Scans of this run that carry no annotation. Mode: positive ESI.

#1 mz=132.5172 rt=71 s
M/Z,RA
62.9285,1.00
64.9265,0.36
65.0381,0.07
67.0540,0.12
72.9360,0.10
77.0375,0.22
79.0537,0.14
80.9459,0.07
81.0695,0.09
84.0794,0.09
89.0585,0.06
90.9760,0.11
91.0531,0.07
97.0645,0.06
102.0898,0.11
107.0483,0.07
109.0637,0.06
112.8943,0.06

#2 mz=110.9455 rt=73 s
M/Z,RA
62.9286,1.00
64.9266,0.42
65.0380,0.05
67.0534,0.09
70.0656,0.07
77.0382,0.24
79.0534,0.10
80.9480,0.07
81.0697,0.13
84.0804,0.11
84.9593,0.06
90.9760,0.10
91.0535,0.21
93.0564,0.06
93.0662,0.08
95.0831,0.06
102.0902,0.09
105.0694,0.07

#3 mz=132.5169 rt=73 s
M/Z,RA
62.9283,1.00
64.9261,0.41
65.0378,0.09
67.0529,0.11
69.0694,0.06
72.9360,0.09
77.0380,0.26
79.0536,0.08
81.0692,0.11
84.0801,0.11
87.0438,0.06
90.9764,0.11
91.0540,0.18
102.0904,0.14
107.0480,0.05
122.9234,0.05
123.1164,0.08
128.0614,0.06

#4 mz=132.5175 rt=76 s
M/Z,RA
62.9284,1.00
64.9267,0.41
65.0384,0.08
67.0543,0.07
70.0640,0.05
72.9364,0.06
77.0378,0.26
79.0530,0.07
81.0699,0.15
89.0589,0.09
90.9754,0.14
91.0539,0.09
102.0901,0.09
105.0694,0.07
107.0477,0.07
122.9241,0.06
123.1158,0.07

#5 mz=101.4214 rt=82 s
M/Z,RA
62.9284,1.00
64.9267,0.40
65.0374,0.09
67.0534,0.10
70.0647,0.05
77.0374,0.27
79.0536,0.12
81.0696,0.07
84.0803,0.10
90.9760,0.15
91.0523,0.06
94.0647,0.07

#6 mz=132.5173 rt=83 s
M/Z,RA
62.9285,1.00
64.9265,0.40
65.0386,0.08
67.0533,0.10
69.0700,0.07
72.9360,0.07
77.0378,0.22
79.0531,0.12
80.0513,0.06
81.0701,0.13
84.0807,0.09
90.9763,0.14
91.0540,0.17
93.0695,0.08
102.0904,0.07
105.0684,0.06
107.0479,0.06
112.8950,0.05

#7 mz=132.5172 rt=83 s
M/Z,RA
62.9283,1.00
64.9263,0.39
67.0537,0.12
69.0684,0.06
70.0649,0.06
77.0380,0.32
79.0537,0.13
81.0696,0.08
84.0796,0.11
84.9598,0.06
90.9761,0.12
91.0536,0.17
102.0906,0.09
109.0656,0.06

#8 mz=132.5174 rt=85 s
M/Z,RA
62.9283,1.00
64.9266,0.44
65.0382,0.09
77.0383,0.25
79.0535,0.10
80.0489,0.05
81.0692,0.09
84.0798,0.07
89.0590,0.12
90.9764,0.12
91.0532,0.08
93.0678,0.06
95.0835,0.06
102.0896,0.09
107.0483,0.08
109.0700,0.05
115.0531,0.09
123.1172,0.07

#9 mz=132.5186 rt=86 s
M/Z,RA
62.9286,1.00
64.9262,0.35
65.0379,0.10
67.0531,0.11
69.0689,0.07
70.0649,0.09
72.9368,0.05
73.0281,0.09
77.0381,0.29
79.0536,0.13
81.0686,0.11
84.0790,0.06
89.0589,0.07
90.9749,0.12
91.0529,0.13
93.0680,0.08
95.0862,0.07
107.0464,0.06

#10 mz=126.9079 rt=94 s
M/Z,RA
62.9227,1.00
64.9206,0.24
64.9717,0.05
65.0321,0.10
67.0471,0.09
69.0629,0.08
72.9296,0.05
77.0311,0.28
79.0464,0.08
81.0609,0.07
89.0489,0.06
90.9672,0.07
91.0456,0.10
102.0822,0.05
105.0595,0.06
112.8855,0.05
122.9125,0.06
123.0690,0.05

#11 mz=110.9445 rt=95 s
M/Z,RA
62.9287,1.00
64.9268,0.36
65.0383,0.06
67.0546,0.05
69.0689,0.06
77.0379,0.29
79.0532,0.15
89.0573,0.05
90.9762,0.13
91.0540,0.13
95.0842,0.06
96.9219,0.06

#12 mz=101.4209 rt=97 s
M/Z,RA
62.9283,1.00
64.9265,0.51
65.0381,0.10
67.0530,0.13
67.9339,0.06
71.9284,0.05
77.0370,0.25
79.0523,0.10
81.0691,0.13
89.0588,0.07
90.9750,0.07
91.0539,0.10
95.0841,0.06

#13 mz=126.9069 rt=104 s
M/Z,RA
62.9226,1.00
64.9203,0.34
65.0326,0.07
67.0468,0.09
77.0310,0.17
79.0464,0.10
81.0627,0.08
84.0715,0.10
90.9662,0.08
91.0449,0.12
95.0756,0.07
102.0811,0.06
112.8843,0.06
123.0672,0.05

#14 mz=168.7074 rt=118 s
M/Z,RA
62.9286,1.00
64.9266,0.37
65.0382,0.09
67.0540,0.15
72.9366,0.06
77.0378,0.24
79.0535,0.13
81.0682,0.09
84.9576,0.07
89.0587,0.09
90.9767,0.09
91.0536,0.13
102.0896,0.08
105.0682,0.08
112.8956,0.08
115.0531,0.07
139.9144,0.07
158.9635,0.06

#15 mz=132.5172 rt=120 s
M/Z,RA
62.9286,1.00
64.9266,0.44
65.0376,0.08
67.0541,0.16
67.9341,0.07
72.0801,0.06
77.0379,0.41
79.0535,0.16
81.0685,0.12
84.0796,0.09
87.0434,0.06
89.0595,0.08
90.9761,0.06
91.0527,0.18
102.0894,0.06
105.0690,0.08
109.0633,0.07
115.0544,0.08

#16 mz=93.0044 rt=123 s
M/Z,RA
62.9286,1.00
64.9265,0.34
65.0376,0.11
67.0536,0.11
67.9328,0.06
69.0315,0.05
69.0691,0.07
70.0640,0.07
72.9361,0.07
73.0265,0.08
77.0382,0.38
79.0538,0.14
81.0693,0.19
87.0425,0.06
89.0595,0.08
90.9764,0.13
91.0536,0.12

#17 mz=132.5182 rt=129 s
M/Z,RA
62.9287,1.00
64.9262,0.41
65.0383,0.13
67.0541,0.18
70.0638,0.11
71.0500,0.08
77.0382,0.35
79.0539,0.12
81.0692,0.13
82.0633,0.08
84.0803,0.12
87.0431,0.07
89.0583,0.11
90.9755,0.11
91.0528,0.14
102.0908,0.10
105.0687,0.09
123.1174,0.12

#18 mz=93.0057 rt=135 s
M/Z,RA
62.9288,1.00
64.9267,0.32
65.0385,0.09
67.0533,0.18
69.0693,0.05
73.0275,0.09
77.0381,0.33
79.0532,0.18
81.0686,0.14
83.0488,0.07
84.0803,0.11
87.0443,0.06
89.0592,0.11
90.9761,0.10
91.0531,0.15

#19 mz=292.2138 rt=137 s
M/Z,RA
62.9285,1.00
64.9264,0.32
65.0378,0.14
67.0529,0.13
69.0330,0.08
73.0284,0.12
77.0381,0.36
79.0539,0.21
81.0694,0.09
84.0800,0.09
89.0598,0.10
90.9753,0.07
91.0531,0.25
93.0680,0.08
95.0842,0.10
102.0903,0.09
105.0691,0.09
119.0839,0.07

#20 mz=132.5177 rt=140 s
M/Z,RA
62.9285,1.00
64.9264,0.36
65.0377,0.19
67.0535,0.15
71.0485,0.12
73.0282,0.08
77.0381,0.35
79.0538,0.16
81.0692,0.16
84.0800,0.11
89.0578,0.10
90.9752,0.11
91.0539,0.19
93.0693,0.09
102.0914,0.09
105.0689,0.08
107.0830,0.09
123.1168,0.08

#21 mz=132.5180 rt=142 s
M/Z,RA
62.9284,1.00
64.9267,0.39
65.0382,0.13
67.0534,0.21
77.0378,0.42
79.0534,0.17
80.0501,0.08
81.0694,0.13
89.0586,0.08
90.9759,0.09
91.0527,0.14
94.0639,0.08
95.0848,0.07
97.0641,0.09
106.0643,0.09
119.0843,0.08
123.0812,0.07
123.1166,0.09

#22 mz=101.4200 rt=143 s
M/Z,RA
62.9283,1.00
64.9265,0.30
65.0380,0.09
67.0533,0.18
69.0691,0.09
70.0648,0.07
71.0483,0.06
73.0273,0.09
77.0380,0.30
79.0539,0.12
81.0693,0.14
84.0804,0.07
87.0438,0.06
89.0593,0.09
90.9751,0.11
91.0540,0.21
95.0850,0.10
97.0640,0.06

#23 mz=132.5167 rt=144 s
M/Z,RA
62.9285,1.00
64.9265,0.46
65.0376,0.17
67.0542,0.23
69.0327,0.12
70.0643,0.09
73.0282,0.10
77.0377,0.38
79.0537,0.19
81.0692,0.20
87.0445,0.09
89.0586,0.16
90.9768,0.12
91.0533,0.21
95.0839,0.10
102.0900,0.10
123.0789,0.12
123.1152,0.10

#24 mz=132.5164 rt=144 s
M/Z,RA
62.9282,1.00
64.9264,0.38
65.0380,0.17
67.0540,0.20
69.0693,0.12
77.0383,0.37
79.0542,0.14
81.0688,0.19
84.0807,0.10
87.0438,0.08
89.0594,0.13
90.9757,0.17
91.0531,0.20
93.0697,0.08
95.0841,0.12
102.0919,0.09
105.0682,0.10
123.0807,0.08

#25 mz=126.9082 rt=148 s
M/Z,RA
62.9231,1.00
64.9212,0.35
67.0475,0.18
69.0620,0.07
73.0224,0.10
77.0311,0.34
79.0470,0.14
81.0620,0.20
84.0723,0.12
89.0517,0.10
90.9695,0.08
91.0452,0.23
93.0609,0.12
95.0765,0.10
105.0608,0.08
108.0711,0.08
123.0700,0.08
123.1052,0.09

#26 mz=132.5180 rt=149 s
M/Z,RA
62.9285,1.00
64.9269,0.49
65.0381,0.11
67.0534,0.12
69.0694,0.11
70.0653,0.10
71.0486,0.12
73.0276,0.11
77.0382,0.37
79.0531,0.13
81.0705,0.17
84.9592,0.08
89.0589,0.16
91.0536,0.27
97.0641,0.09
102.0902,0.10
105.0690,0.13
109.0632,0.08

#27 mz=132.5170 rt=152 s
M/Z,RA
62.9283,1.00
64.9267,0.41
65.0379,0.15
67.0536,0.33
69.0694,0.10
73.0279,0.13
77.0380,0.40
79.0534,0.17
80.0521,0.09
81.0697,0.17
84.0798,0.15
89.0590,0.14
90.9758,0.13
91.0537,0.22
102.0902,0.08
112.8952,0.09
115.0536,0.08
123.0795,0.08

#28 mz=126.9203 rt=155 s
M/Z,RA
62.9285,1.00
64.9266,0.41
65.0386,0.14
67.0535,0.19
69.0683,0.08
71.0481,0.08
72.9364,0.12
73.0278,0.10
77.0378,0.32
79.0538,0.19
81.0690,0.23
85.0650,0.08
87.0435,0.12
89.0587,0.13
90.9758,0.09
91.0540,0.26
102.0898,0.13
123.0788,0.21

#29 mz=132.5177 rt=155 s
M/Z,RA
62.9283,1.00
64.9262,0.47
65.0379,0.11
67.0536,0.19
73.0270,0.12
77.0378,0.46
79.0538,0.22
81.0695,0.22
84.0808,0.10
87.0438,0.09
89.0599,0.14
90.9761,0.12
91.0538,0.16
102.0906,0.14
105.0683,0.09
115.0527,0.12
123.0786,0.11
123.1157,0.09

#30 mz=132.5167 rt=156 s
M/Z,RA
62.9286,1.00
64.9271,0.38
65.0373,0.12
67.0544,0.18
69.0315,0.07
77.0380,0.27
79.0536,0.18
81.0687,0.17
84.0797,0.10
87.0429,0.11
89.0589,0.15
90.9753,0.12
91.0536,0.24
93.0690,0.10
97.0658,0.07
119.0837,0.07
123.0795,0.10
123.1158,0.08

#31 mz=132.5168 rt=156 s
M/Z,RA
62.9283,1.00
64.9264,0.38
65.0379,0.13
67.0530,0.18
71.0498,0.08
72.9378,0.09
73.0281,0.12
77.0377,0.31
79.0540,0.16
81.0692,0.13
84.0801,0.10
89.0591,0.12
90.9759,0.12
91.0532,0.18
95.0845,0.08
102.0906,0.11
123.0789,0.12
123.1154,0.14

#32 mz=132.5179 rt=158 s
M/Z,RA
62.9285,1.00
64.9266,0.34
65.0386,0.12
67.0537,0.18
70.0646,0.12
77.0378,0.31
79.0541,0.18
81.0688,0.18
87.0432,0.14
89.0589,0.12
90.9760,0.14
91.0536,0.19
93.0669,0.10
95.0839,0.11
102.0907,0.12
105.0684,0.09
107.0839,0.12
123.1160,0.08

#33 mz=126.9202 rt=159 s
M/Z,RA
62.9287,1.00
64.9265,0.34
65.0376,0.11
67.0534,0.13
70.0651,0.11
71.0486,0.08
73.0277,0.10
77.0382,0.27
79.0535,0.17
81.0694,0.13
84.0799,0.10
87.0425,0.08
89.0595,0.22
90.9757,0.09
91.0535,0.21
93.0686,0.11
95.0855,0.08
105.0687,0.13

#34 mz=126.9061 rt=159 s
M/Z,RA
62.9221,1.00
64.9203,0.45
65.0315,0.18
67.0473,0.25
69.0633,0.11
71.0417,0.12
73.0203,0.14
77.0304,0.31
79.0453,0.18
81.0612,0.21
84.0721,0.14
89.0504,0.17
90.9660,0.15
91.0447,0.19
93.0603,0.13
97.0535,0.09
105.0573,0.10
123.0687,0.08

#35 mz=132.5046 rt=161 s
M/Z,RA
62.9223,1.00
64.9203,0.40
65.0319,0.12
67.0466,0.24
73.0211,0.15
77.0308,0.22
79.0459,0.20
80.0444,0.11
81.0614,0.20
87.0351,0.10
89.0496,0.16
90.9675,0.10
91.0443,0.16
93.0600,0.10
95.0752,0.09
105.0580,0.10
107.0748,0.11
123.0688,0.15

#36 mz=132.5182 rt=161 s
M/Z,RA
62.9283,1.00
64.9265,0.33
65.0379,0.09
67.0536,0.17
71.0488,0.12
73.0281,0.14
77.0378,0.30
79.0543,0.14
81.0685,0.13
89.0594,0.16
90.9746,0.09
91.0540,0.22
95.0843,0.12
97.0651,0.12
102.0912,0.11
105.0685,0.09
107.0836,0.11
109.0647,0.12

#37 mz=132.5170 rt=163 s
M/Z,RA
62.9284,1.00
64.9262,0.39
65.0382,0.19
67.0536,0.29
69.0690,0.11
71.0494,0.11
73.0285,0.15
77.0382,0.38
79.0540,0.21
81.0692,0.14
84.0802,0.11
89.0579,0.18
90.9753,0.12
91.0536,0.25
97.0642,0.10
105.0674,0.09
123.0794,0.11
123.1145,0.11

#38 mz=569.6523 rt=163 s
M/Z,RA
62.9284,1.00
64.9267,0.37
65.0381,0.12
67.0535,0.24
69.0693,0.12
73.0273,0.11
77.0379,0.40
79.0536,0.23
81.0682,0.17
84.0806,0.10
87.0436,0.10
89.0588,0.18
91.0532,0.21
93.0688,0.12
105.0698,0.11
107.0850,0.11
119.0846,0.11
123.0784,0.11

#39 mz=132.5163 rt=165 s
M/Z,RA
62.9284,1.00
64.9268,0.35
65.0384,0.10
67.0537,0.17
69.0696,0.09
73.0282,0.09
77.0375,0.34
79.0536,0.12
81.0689,0.14
87.0429,0.15
89.0589,0.12
90.9751,0.10
91.0538,0.20
93.0692,0.12
95.0858,0.10
99.0440,0.10
105.0694,0.12
119.0850,0.09

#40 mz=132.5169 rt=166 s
M/Z,RA
62.9285,1.00
64.9266,0.37
65.0382,0.11
67.0533,0.14
69.0322,0.11
69.0689,0.12
71.0481,0.13
73.0282,0.11
77.0377,0.31
79.0536,0.18
81.0694,0.28
84.0802,0.15
87.0430,0.14
89.0589,0.20
90.9750,0.15
91.0536,0.22
95.0842,0.11
119.0851,0.11

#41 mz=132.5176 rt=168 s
M/Z,RA
62.9284,1.00
64.9268,0.44
65.0375,0.14
67.0538,0.20
71.0486,0.13
73.0278,0.11
77.0382,0.37
79.0544,0.18
81.0689,0.22
84.0804,0.10
87.0440,0.08
89.0597,0.09
90.9754,0.12
91.0534,0.22
93.0684,0.09
102.0902,0.11
105.0686,0.15
115.0531,0.09

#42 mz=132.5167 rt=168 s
M/Z,RA
62.9284,1.00
64.9263,0.36
65.0381,0.12
67.0533,0.18
69.0331,0.09
71.0473,0.10
73.0283,0.13
77.0379,0.35
79.0540,0.13
81.0692,0.19
89.0595,0.15
90.9763,0.10
91.0541,0.19
93.0683,0.12
95.0839,0.11
105.0683,0.11
113.0588,0.09
123.0798,0.11

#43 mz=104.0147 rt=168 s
M/Z,RA
62.9286,1.00
64.9264,0.45
65.0385,0.16
67.0537,0.31
69.0695,0.08
71.0490,0.12
73.0277,0.13
77.0383,0.41
79.0531,0.21
81.0690,0.22
84.0814,0.10
87.0434,0.15
89.0583,0.12
90.9759,0.12
91.0535,0.21
93.0688,0.13
95.0847,0.11
102.0905,0.16

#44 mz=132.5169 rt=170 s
M/Z,RA
62.9287,1.00
64.9268,0.50
65.0377,0.12
67.0534,0.24
71.0484,0.14
77.0382,0.40
79.0530,0.25
81.0689,0.18
87.0430,0.12
89.0589,0.13
90.9755,0.12
91.0542,0.25
93.0692,0.15
95.0838,0.14
102.0908,0.22
105.0696,0.10
119.0834,0.10
123.0791,0.10

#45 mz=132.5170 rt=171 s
M/Z,RA
62.9286,1.00
64.9269,0.42
65.0381,0.13
67.0536,0.18
71.0488,0.14
73.0275,0.09
77.0382,0.41
79.0537,0.26
81.0679,0.10
89.0589,0.13
90.9756,0.11
91.0537,0.21
93.0560,0.08
95.0843,0.11
102.0900,0.09
105.0689,0.11
109.0643,0.08
123.0796,0.12

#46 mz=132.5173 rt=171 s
M/Z,RA
62.9288,1.00
64.9268,0.36
65.0379,0.12
67.0534,0.30
69.0696,0.10
73.0274,0.14
77.0380,0.38
79.0543,0.16
81.0698,0.22
84.0798,0.13
89.0586,0.14
90.9757,0.10
91.0531,0.14
93.0689,0.15
95.0845,0.11
102.0910,0.12
115.0531,0.10
123.0807,0.11

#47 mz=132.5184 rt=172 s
M/Z,RA
62.9287,1.00
64.9267,0.36
65.0379,0.12
67.0540,0.23
69.0694,0.11
71.0481,0.12
73.0275,0.10
77.0377,0.30
79.0540,0.24
81.0698,0.10
87.0430,0.11
89.0587,0.20
90.9752,0.11
91.0538,0.22
93.0691,0.11
105.0687,0.13
107.0834,0.09
123.0803,0.09

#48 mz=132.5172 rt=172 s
M/Z,RA
62.9286,1.00
64.9267,0.39
65.0387,0.12
67.0537,0.17
71.0488,0.10
73.0282,0.09
77.0378,0.36
79.0536,0.24
81.0690,0.14
84.0806,0.09
87.0436,0.10
89.0584,0.11
91.0525,0.18
93.0689,0.09
95.0841,0.13
102.0899,0.12
105.0685,0.10
112.8949,0.09

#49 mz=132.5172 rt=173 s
M/Z,RA
62.9284,1.00
64.9269,0.36
65.0377,0.12
67.0534,0.26
70.0650,0.10
71.0492,0.11
77.0379,0.36
79.0536,0.19
81.0689,0.18
87.0429,0.11
89.0588,0.13
90.9755,0.11
91.0537,0.20
93.0693,0.15
105.0685,0.10
119.0853,0.12
123.0799,0.10
123.1146,0.10

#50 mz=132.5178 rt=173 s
M/Z,RA
62.9284,1.00
64.9273,0.38
67.0539,0.14
69.0327,0.12
71.0485,0.19
77.0379,0.39
79.0538,0.19
80.9475,0.11
81.0691,0.18
84.0797,0.12
87.0434,0.09
89.0589,0.16
90.9761,0.16
91.0538,0.29
93.0682,0.13
102.0909,0.10
119.0835,0.10
123.0798,0.15

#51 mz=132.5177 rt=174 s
M/Z,RA
62.9287,1.00
64.9266,0.40
65.0382,0.15
67.0537,0.24
71.0485,0.12
73.0280,0.12
77.0377,0.34
79.0538,0.18
81.0692,0.17
84.0801,0.11
87.0432,0.14
89.0596,0.14
90.9763,0.12
91.0541,0.27
93.0685,0.14
102.0902,0.14
105.0678,0.19
123.0790,0.12

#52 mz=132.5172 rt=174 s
M/Z,RA
62.9285,1.00
64.9266,0.44
65.0380,0.11
67.0539,0.30
71.0489,0.17
73.0275,0.11
77.0378,0.44
79.0533,0.20
81.0689,0.23
89.0581,0.22
90.9757,0.16
91.0539,0.16
93.0691,0.11
95.0851,0.16
97.0644,0.13
102.0897,0.15
105.0687,0.16
123.0793,0.18

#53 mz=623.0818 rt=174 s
M/Z,RA
62.9284,1.00
64.9266,0.45
65.0385,0.10
67.0532,0.23
69.0694,0.10
71.0495,0.13
73.0277,0.13
77.0383,0.36
79.0536,0.20
81.0696,0.21
84.0810,0.14
89.0587,0.23
90.9763,0.10
91.0536,0.22
97.0641,0.10
105.0693,0.13
123.0804,0.11
190.9101,0.11

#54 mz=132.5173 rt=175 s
M/Z,RA
62.9283,1.00
64.9265,0.48
65.0379,0.15
67.0534,0.21
69.0690,0.12
70.0646,0.10
71.0480,0.13
73.0277,0.13
77.0381,0.35
79.0534,0.21
81.0702,0.14
87.0443,0.14
89.0589,0.12
90.9761,0.11
91.0538,0.23
93.0691,0.13
97.0630,0.12
123.1156,0.12

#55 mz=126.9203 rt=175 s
M/Z,RA
62.9285,1.00
64.9264,0.48
65.0376,0.13
67.0532,0.29
70.0654,0.11
71.0480,0.15
73.0275,0.11
77.0378,0.33
79.0541,0.19
81.0684,0.14
89.0584,0.25
91.0537,0.25
93.0686,0.11
95.0860,0.11
97.0646,0.13
105.0677,0.12
119.0844,0.11
123.0788,0.18

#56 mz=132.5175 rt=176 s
M/Z,RA
62.9284,1.00
64.9268,0.42
65.0378,0.14
67.0536,0.29
69.0701,0.12
70.0646,0.13
71.0494,0.12
73.0281,0.17
77.0380,0.45
79.0541,0.24
81.0691,0.16
89.0594,0.20
91.0534,0.26
93.0695,0.14
95.0846,0.14
105.0694,0.09
107.0495,0.10
123.0786,0.12

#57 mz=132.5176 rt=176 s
M/Z,RA
62.9284,1.00
64.9267,0.47
65.0374,0.16
67.0536,0.22
71.0490,0.14
73.0279,0.13
77.0375,0.33
79.0537,0.26
81.0690,0.17
84.0810,0.11
87.0430,0.10
89.0590,0.14
90.9764,0.11
91.0530,0.19
102.0910,0.11
105.0687,0.20
123.0804,0.14
123.1166,0.11

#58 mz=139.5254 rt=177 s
M/Z,RA
62.9286,1.00
64.9267,0.47
65.0381,0.14
67.0534,0.23
69.0332,0.11
69.0693,0.11
71.0488,0.17
73.0284,0.10
77.0380,0.33
79.0533,0.20
81.0690,0.19
84.0811,0.11
87.0430,0.10
90.9759,0.16
91.0532,0.23
105.0690,0.11
123.0803,0.10
123.1162,0.10

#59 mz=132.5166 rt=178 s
M/Z,RA
62.9284,1.00
64.9261,0.42
65.0379,0.11
67.0538,0.20
73.0281,0.10
77.0377,0.30
79.0542,0.19
81.0691,0.20
84.0803,0.10
87.0433,0.11
89.0589,0.14
90.9754,0.10
91.0535,0.27
97.0657,0.10
102.0910,0.13
105.0691,0.12
107.0837,0.10
123.0795,0.11

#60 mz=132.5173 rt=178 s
M/Z,RA
62.9284,1.00
64.9262,0.33
67.0534,0.23
69.0697,0.09
71.0487,0.13
73.0282,0.09
77.0380,0.35
79.0535,0.20
81.0700,0.20
84.0803,0.10
87.0432,0.10
89.0592,0.16
90.9749,0.09
91.0536,0.28
93.0689,0.10
95.0852,0.12
102.0901,0.09
105.0697,0.10

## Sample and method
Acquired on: 6540 Q-TOF LC/MS
Preparation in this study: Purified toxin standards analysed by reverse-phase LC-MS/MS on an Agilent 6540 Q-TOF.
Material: azaspiracid AZA-10
Run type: standard
Dataset: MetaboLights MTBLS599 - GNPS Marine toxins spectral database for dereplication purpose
